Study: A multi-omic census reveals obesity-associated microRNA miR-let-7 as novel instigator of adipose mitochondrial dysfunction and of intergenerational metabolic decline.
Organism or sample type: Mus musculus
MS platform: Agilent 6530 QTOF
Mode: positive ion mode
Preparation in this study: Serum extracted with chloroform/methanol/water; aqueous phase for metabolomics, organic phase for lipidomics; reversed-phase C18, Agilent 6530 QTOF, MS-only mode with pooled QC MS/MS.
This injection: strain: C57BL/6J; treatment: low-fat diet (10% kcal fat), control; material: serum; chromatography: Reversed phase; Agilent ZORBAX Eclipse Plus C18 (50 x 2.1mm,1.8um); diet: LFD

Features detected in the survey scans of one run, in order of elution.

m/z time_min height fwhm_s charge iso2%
461.086 3.93 1.8e3 2 - -
467.103 3.93 1.3e3 2 - -
149.985 3.93 9.1e2 7 - -
263.079 3.93 8.1e2 2 - -
316.137 3.93 3.1e3 2 - -
263.075 3.93 7.7e2 3 - -
110.013 3.94 1.2e3 6 - -
400.251 3.94 1.1e3 2 - -
330.082 3.94 2.4e3 2 - -
384.223 3.94 2.3e3 1 - -
250.111 3.94 1.9e3 1 - -
406.205 3.94 1.7e3 2 - -
60.046 3.94 1.5e3 3 - -
362.126 3.94 1.2e3 2 - -
109.075 3.94 9.3e2 26 - -
159.970 3.94 8.4e2 4 - -
128.067 3.94 7.2e2 3 - -
288.188 3.95 2.5e3 2 - -
235.117 3.95 2.0e3 2 - -
136.113 3.95 7.9e2 3 - -
301.125 3.95 7.6e2 2 - -
82.022 3.95 7.0e2 3 - -
318.154 3.96 2.8e3 2 - -
231.168 3.96 1.6e3 1 - -
349.137 3.96 1.6e3 4 - -
389.131 3.96 1.3e3 3 - -
165.113 3.96 1.2e3 2 - -
156.043 3.96 1.1e3 4 - -
319.142 3.96 9.9e2 4 - -
421.147 3.96 4.1e3 2 - -
298.096 3.96 3.2e3 2 - -
349.141 3.96 1.5e3 3 - -
280.125 3.96 1.3e3 2 - -
42.035 3.96 1.3e3 2 - -
172.956 3.96 1.1e3 10 - -
90.009 3.96 9.7e2 11 - -
196.121 3.96 8.0e2 3 - -
201.071 3.97 1.1e3 1 - -
83.063 3.97 8.5e2 2 - -
709.791 3.97 1.9e3 3 - -
